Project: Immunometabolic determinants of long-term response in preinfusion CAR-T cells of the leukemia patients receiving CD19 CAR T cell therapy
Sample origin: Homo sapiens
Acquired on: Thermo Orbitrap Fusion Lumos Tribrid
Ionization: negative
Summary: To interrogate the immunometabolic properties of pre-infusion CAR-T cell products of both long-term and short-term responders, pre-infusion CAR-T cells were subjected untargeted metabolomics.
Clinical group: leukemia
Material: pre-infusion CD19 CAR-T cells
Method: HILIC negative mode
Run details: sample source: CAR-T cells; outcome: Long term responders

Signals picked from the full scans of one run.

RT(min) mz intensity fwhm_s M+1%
8.88 218.9327 4.3e4 18 -
8.88 576.7616 3.7e4 8 -
8.88 132.9464 3.5e4 15 -
8.89 312.9425 1.6e5 14 -
8.89 273.0382 6.7e4 5 -
8.89 300.0490 4.8e4 7 -
8.89 458.8106 2.8e4 12 -
8.90 202.1023 2.0e5 8 -
8.90 316.9674 1.4e5 14 -
8.90 202.0405 1.2e5 5 -
8.90 201.3522 1.1e5 3 -
8.90 89.8136 7.7e4 6 -
8.90 133.0020 4.6e4 3 -
8.90 119.0251 4.1e4 40 -
8.90 730.7616 2.9e4 8 -
8.92 88.0040 2.4e5 40 -
8.92 374.8467 1.4e5 4 -
8.92 202.1054 1.1e5 8 -
8.92 392.8578 6.7e4 7 -
8.92 315.8796 6.6e4 12 -
8.92 556.7871 4.0e4 11 -
8.92 436.8028 3.9e4 5 -
8.92 311.1685 3.3e4 13 -
8.92 253.9241 2.9e4 6 -
8.92 434.8137 2.8e4 12 -
8.93 296.8695 2.4e5 14 -
8.93 356.8617 1.6e5 12 -
8.93 181.0383 8.0e4 12 -
8.93 338.9164 7.4e4 18 -
8.93 212.9709 4.6e4 5 -
8.93 251.9891 4.6e4 6 -
8.93 454.8133 4.1e4 8 -
8.93 238.8997 3.7e4 18 -
8.93 88.0484 3.2e4 39 -
8.93 330.9530 2.9e4 10 -
8.93 145.0620 2.8e4 9 -
8.93 496.7947 2.6e4 8 -
8.94 212.9806 4.1e4 4 -
8.94 152.9596 3.5e4 5 -
8.95 434.8643 2.9e5 14 -
8.95 532.8413 1.6e5 14 -
8.95 420.0216 1.4e5 4 -
8.95 255.9129 1.3e5 18 -
8.95 291.0835 8.6e4 5 -
8.95 630.8187 7.7e4 14 -
8.95 202.1128 6.8e4 8 -
8.95 292.9148 6.3e4 8 -
8.95 201.9866 4.9e4 18 -
8.95 442.0037 4.7e4 4 -
8.95 230.0067 4.2e4 7 -
8.95 654.7643 3.6e4 14 -
8.95 372.8576 3.2e4 2 -
8.95 202.1308 3.0e4 6 -
8.95 173.1186 2.9e4 12 -
8.96 318.8767 1.6e5 12 -
8.96 112.0152 1.4e5 23 -
8.96 346.8428 1.1e5 19 -
8.96 88.0404 8.7e4 8 -
8.96 343.9947 6.4e4 7 -
8.96 416.8281 3.9e4 11 -
8.96 390.8690 3.8e4 11 -
8.97 111.0201 3.0e5 13 -
8.97 113.0214 2.5e5 17 -
8.97 89.8135 5.2e4 3 -
8.98 88.0040 2.2e5 3 -
8.98 129.0194 1.9e5 175 -
8.98 202.1089 8.6e4 9 -
8.98 202.0363 6.1e4 5 -
8.99 114.0276 2.9e5 4 -
9.00 116.0255 1.9e5 16 -
9.00 276.8951 1.8e5 9 -
9.00 312.8911 1.5e5 9 -
9.00 236.9781 1.2e5 5 -
9.00 131.0350 1.1e5 7 -
9.00 179.0382 1.0e5 35 -
9.00 460.0277 8.8e4 4 -
9.00 482.0095 8.2e4 4 -
9.00 554.8231 7.5e4 8 -
9.00 466.8015 7.0e4 8 -
9.00 256.9177 6.0e4 18 -
9.00 157.0144 5.9e4 5 -
9.00 294.8806 5.8e4 8 -
9.00 156.9364 5.3e4 14 -
9.00 235.9132 4.5e4 12 -
9.00 308.8871 4.3e4 11 -
9.00 330.9014 4.0e4 8 -
9.00 384.0330 3.8e4 4 -
9.00 236.9099 2.8e4 5 -
9.00 306.9448 2.8e4 17 -
9.00 189.0400 2.7e4 4 -
9.00 126.0310 2.7e4 116 -
9.00 325.1846 2.6e4 12 -
9.01 198.9838 2.5e5 9 -
9.01 201.6852 2.3e5 6 -
9.01 119.0170 2.1e5 8 -
9.01 456.8464 1.4e5 8 -
9.01 175.9465 1.0e5 9 -
9.01 195.0555 8.1e4 17 -
9.01 89.8136 7.3e4 2 -
9.01 298.9314 7.0e4 8 -
9.01 348.8433 6.8e4 15 -
9.01 330.8698 6.7e4 5 -
9.01 238.9105 6.4e4 5 -
9.01 212.9105 5.7e4 13 -
9.01 243.8636 5.6e4 11 -
9.01 476.8203 5.2e4 8 -
9.01 260.9756 4.9e4 12 -
9.01 232.9520 4.3e4 5 -
9.01 168.9906 4.2e4 8 -
9.01 576.8052 4.2e4 3 -
9.01 294.9935 4.1e4 7 -
9.01 299.0184 3.8e4 7 -
9.01 154.9984 3.3e4 18 -
9.01 579.9876 3.3e4 4 -
9.01 652.8006 3.3e4 11 -
9.01 292.8918 3.2e4 6 -
9.01 256.9614 3.1e4 4 -
9.01 171.0778 3.0e4 12 -
9.01 352.8616 3.0e4 11 -
9.01 94.9951 3.0e4 11 -
9.01 183.1027 2.9e4 12 -
9.01 468.8025 2.9e4 8 -
9.01 165.0669 2.7e4 8 -
9.02 191.0330 3.1e4 4 -
9.03 429.0582 5.1e4 4 -
9.03 356.9991 4.1e4 4 -
9.03 564.7784 3.5e4 12 -
9.04 325.0777 2.4e5 4 -
9.04 423.0548 7.0e4 4 -
9.04 258.9501 5.2e4 11 -
9.04 268.9422 4.8e4 6 -
9.04 166.9752 4.4e4 8 -
9.04 248.8661 4.1e4 9 -
9.04 246.9502 4.0e4 7 -
9.04 357.9474 3.7e4 2 -
9.04 256.9496 3.0e4 8 -
9.04 378.9818 2.8e4 3 -
9.05 103.0037 1.9e5 5 -
9.05 98.0247 1.5e5 19 -
9.06 195.0365 5.8e4 21 -
9.06 144.9920 3.1e4 9 -
9.07 597.0224 2.2e5 7 12
9.07 723.2028 1.2e5 7 29
9.07 553.0585 1.1e5 6 -
9.07 673.0174 8.2e4 7 -
9.07 577.0042 7.3e4 5 -
9.07 497.0376 5.1e4 8 -
9.07 358.0343 4.1e4 3 -
9.07 143.0463 3.6e4 14 -
9.07 606.9782 3.4e4 5 -
9.07 591.0050 2.7e4 7 -
9.08 112.9993 2.8e5 4 -
9.08 88.0040 2.3e5 4 -
9.08 178.2917 1.6e5 7 -
9.08 173.0091 1.2e5 30 -
9.08 201.0712 1.1e5 8 -
9.08 118.0412 3.6e4 4 -
9.09 439.1073 2.6e5 6 16
9.09 112.0152 1.5e5 40 -
9.09 101.0244 1.5e5 15 -
9.09 201.6817 1.5e5 9 -
9.09 575.0395 1.5e5 7 -
9.09 89.2759 1.1e5 5 -
9.09 131.0350 1.0e5 8 -
9.09 89.2776 9.3e4 5 -
9.09 415.1093 8.5e4 4 -
9.09 411.0232 7.0e4 4 -
9.09 177.0407 3.2e4 24 -
9.09 558.0648 2.8e5 5 24
9.09 355.0888 2.3e5 3 -
9.09 289.0330 8.7e4 8 -
9.09 480.0289 7.9e4 8 -
9.09 399.0603 7.5e4 7 -
9.09 288.9959 4.7e4 10 -
9.09 739.1617 4.7e4 5 -
9.09 112.0122 4.5e4 55 -
9.09 722.2061 3.8e4 5 -
9.09 509.0009 3.8e4 6 -
9.09 457.0289 3.7e4 4 -
9.09 136.9912 3.2e4 58 -
9.10 202.4748 2.4e5 8 57
9.10 201.6862 1.9e5 5 -
9.10 202.1057 1.7e5 3 -
9.10 201.3521 1.5e5 3 -
9.10 114.0197 1.3e5 82 -
9.10 89.8136 9.7e4 5 -
9.10 413.0244 4.6e4 7 -
9.10 499.0445 4.5e4 9 -
9.10 312.9425 3.7e4 12 -
9.10 292.9828 3.5e4 6 -
9.11 113.0214 2.8e5 8 -
9.11 112.9993 2.7e5 6 -
9.11 232.9522 1.1e5 6 -
9.11 191.0097 7.1e4 26 -
9.11 191.0113 6.4e4 4 -
9.11 310.9574 6.0e4 4 -
9.11 312.9189 4.9e4 4 -
9.11 136.9646 3.8e4 4 -
9.11 210.9627 3.2e4 11 -
9.12 85.0295 8.3e4 66 -
9.12 195.0343 7.4e4 28 -
9.12 131.0826 5.7e4 8 -
9.12 185.1189 4.6e4 5 -
9.12 214.9421 4.3e4 5 -
9.12 694.9994 3.1e4 8 -
9.13 173.1044 2.4e5 6 -
9.13 197.0494 2.3e5 51 -
9.13 191.0281 8.5e4 28 -
9.13 252.9519 7.3e4 5 -
9.13 177.0342 5.8e4 25 -
9.13 212.9709 4.4e4 12 -
9.13 461.0784 4.1e4 13 -
9.13 252.9421 3.5e4 4 -
9.13 132.0382 3.1e4 45 -
9.14 325.0348 8.1e4 3 -
9.14 184.9857 6.5e4 12 -
9.14 374.8463 4.8e4 10 -
9.14 89.0213 4.8e4 44 -
9.14 294.8805 4.4e4 6 -
9.14 235.9132 4.3e4 10 -
9.14 330.9015 4.1e4 8 -
9.14 390.8687 3.9e4 7 -
9.15 202.4727 1.9e5 4 -
9.15 202.1088 1.1e5 2 -
9.15 89.8136 6.7e4 4 -
9.15 444.8198 5.6e4 13 -
9.15 194.9370 5.2e4 4 -
9.15 176.0282 4.9e4 39 -
9.15 255.9129 4.1e4 11 -
9.15 196.9772 4.1e4 2 -
9.15 76.9700 3.7e4 56 -
9.15 290.9680 3.5e4 4 -
9.15 726.0360 3.4e4 3 -
9.15 414.8459 2.9e4 9 -
9.15 293.0632 2.9e4 5 -
9.15 151.0549 2.8e4 13 -
9.15 159.9652 2.7e4 16 -
9.16 119.0170 2.1e5 3 -
9.16 412.8826 1.1e5 13 -
9.16 628.0576 6.8e4 4 -
9.16 222.0149 4.4e4 13 -
9.16 394.8462 2.7e4 8 -
9.18 532.8413 4.2e4 12 -
9.18 218.0307 2.8e4 4 -
9.19 73.0295 2.3e5 7 -
9.19 237.9887 1.3e5 14 -
9.19 195.0555 8.2e4 33 -
9.19 243.8637 3.2e4 12 -
9.19 232.9023 3.0e4 11 -
9.19 202.1371 2.7e4 5 -
9.20 318.8768 8.1e4 28 -
9.20 145.0983 7.3e4 6 -
9.20 467.0353 5.7e4 4 -
9.20 236.9780 4.8e4 8 -
9.20 565.0125 4.8e4 4 -
9.20 258.9500 4.4e4 12 -
9.20 357.9476 4.2e4 13 -
9.20 194.9507 3.1e4 8 -
9.20 156.9365 2.8e4 11 -
9.21 312.8911 1.3e5 8 -
9.21 259.9705 1.1e5 12 -
9.21 175.9464 6.8e4 14 -
9.21 356.9995 4.4e4 5 -
9.21 322.0449 3.9e4 5 -
9.21 253.9240 3.4e4 11 -
9.21 396.8540 2.8e4 24 -
9.22 91.0302 1.5e5 9 -
9.22 613.1407 1.1e5 4 25
9.22 363.0350 3.5e4 3 -
9.22 296.8949 3.3e4 11 -
9.22 286.9451 3.2e4 10 -
9.24 131.0349 1.0e5 4 -
9.24 456.8465 8.1e4 12 -
9.24 409.0755 3.5e4 11 -
9.24 554.8232 3.2e4 11 -
9.24 378.9814 2.9e4 9 -
9.24 256.9098 2.7e4 10 -
9.24 73.0295 3.0e5 3 -
9.24 133.0143 3.0e5 7 -
9.24 320.0624 2.7e5 4 15
9.24 302.0517 2.1e5 4 10
9.24 116.0255 1.9e5 12 -
9.24 101.0245 1.4e5 16 -
9.24 175.0248 1.3e5 3 -
9.24 337.0825 1.1e5 3 -
9.24 96.9759 5.4e4 3 -
9.24 240.0513 5.4e4 4 -
9.24 217.9893 4.0e4 11 -
9.24 379.9297 3.7e4 11 -
9.24 299.9580 3.6e4 49 -
9.24 204.0143 3.4e4 7 -
9.24 195.0586 3.2e4 24 -
9.24 189.0402 3.2e4 7 -
9.24 427.0254 2.7e4 16 -
9.25 112.9373 9.9e4 3 -
9.25 156.0302 3.2e4 211 -
9.26 434.8643 9.6e4 24 -
9.26 196.9766 6.3e4 3 -
9.26 123.9021 2.7e4 69 -
9.27 426.0225 2.2e5 17 -
9.27 265.9289 8.5e4 11 -
9.27 355.0885 6.1e4 6 -
9.27 466.8015 5.8e4 35 -
9.27 378.0128 2.7e4 16 -
9.28 202.0897 2.2e5 6 -
9.28 124.1220 2.1e5 6 -
9.28 96.9728 9.6e4 12 -
9.28 98.9739 5.7e4 8 -
9.29 168.0432 1.6e5 22 -
9.29 280.0356 1.1e5 21 -
9.29 275.0885 9.1e4 3 -
9.29 201.0260 8.9e4 21 -
9.30 242.0799 1.7e5 22 10
9.30 256.9498 3.2e4 33 -
9.32 202.0446 5.1e4 6 -
9.32 587.0305 4.7e4 3 -
9.32 257.0280 2.9e4 7 -
9.32 455.0718 1.6e5 4 17
9.32 336.8777 5.9e4 7 -
9.33 79.9574 9.8e4 6 -
9.33 97.9595 7.1e4 5 -
9.33 265.9195 6.2e4 6 -
9.33 252.9424 5.0e4 5 -
9.34 174.9376 2.9e5 5 -
9.34 216.9189 2.7e5 5 -
9.34 216.9094 1.1e5 3 -
9.34 238.9008 9.5e4 5 -
9.34 254.9041 7.8e4 6 -
9.34 314.8958 6.9e4 4 -
9.34 196.9237 5.6e4 3 -
9.34 202.0476 5.3e4 8 -
9.34 178.9633 5.2e4 6 -
9.34 200.9453 3.9e4 7 -
9.34 358.8596 3.8e4 5 -
9.34 196.9329 3.7e4 5 -
9.34 252.9151 3.1e4 5 -
9.36 78.9614 7.2e4 3 -
9.37 140.0119 2.1e5 21 -
9.37 124.1220 2.0e5 5 -
9.37 354.0614 1.0e5 3 -
9.37 191.0118 5.6e4 10 -
9.37 294.9935 4.9e4 25 -
9.38 124.0404 1.1e5 88 -
9.38 202.4726 5.0e4 12 -
9.38 588.0756 3.1e4 3 -
9.39 73.0295 2.0e5 4 -
9.39 402.9950 6.7e4 11 -
9.39 98.9738 4.8e4 8 -
9.41 299.0185 6.1e4 28 -
9.42 338.0664 9.4e4 4 -
9.42 455.0808 6.6e4 12 -
9.42 202.0272 3.3e4 4 -
9.43 202.0893 1.8e5 4 -
9.43 212.9104 5.6e4 41 -
9.45 73.0295 2.4e5 8 -
9.45 133.0143 2.3e5 3 -
9.45 131.0350 8.6e4 14 -
9.45 201.6829 6.5e4 10 -
9.45 195.0365 5.0e4 23 -
9.45 246.9501 4.9e4 20 -
9.46 114.0276 2.7e5 3 -
9.46 274.9053 3.4e4 24 -
9.46 376.8547 2.8e4 22 -
9.48 124.1220 2.1e5 4 -
9.48 202.0582 8.4e4 8 -
9.48 238.9105 5.4e4 22 -
9.49 128.0354 1.9e5 6 -
9.49 96.9760 5.6e4 9 -
9.49 368.8247 5.5e4 24 -
9.49 98.9738 4.4e4 3 -
9.52 310.9022 4.4e4 26 -
9.52 174.9542 3.6e4 16 -
9.53 133.0143 2.4e5 8 -
9.53 131.0350 8.8e4 5 -
9.54 256.8956 3.5e4 22 -
9.54 202.0498 2.8e4 3 -
9.54 202.1131 2.7e4 18 -
9.55 298.9316 8.1e4 35 -
9.56 330.8694 6.3e4 23 -
9.56 234.9214 3.5e4 46 -
9.57 128.0354 1.6e5 2 -
9.57 202.0264 3.3e4 6 -
9.57 270.8477 3.2e4 24 -
9.57 292.9458 3.1e4 58 -
9.58 318.5118 4.9e4 5 -
9.58 488.7833 2.7e4 20 -
9.59 124.1220 1.9e5 3 -
9.61 256.9611 6.9e4 55 -
9.61 78.9608 6.4e4 8 -
9.61 78.9605 6.2e4 3 -
9.61 191.0279 6.1e4 6 -
9.61 96.9758 5.6e4 5 -
9.61 263.9398 3.6e4 27 -
9.61 248.8659 3.6e4 38 -
9.61 338.8987 3.3e4 24 -
9.61 314.9277 3.1e4 25 -
9.62 292.8915 7.1e4 28 -
9.62 308.8871 6.0e4 38 -
9.62 233.9242 4.4e4 46 -
9.62 371.0832 4.2e4 5 -
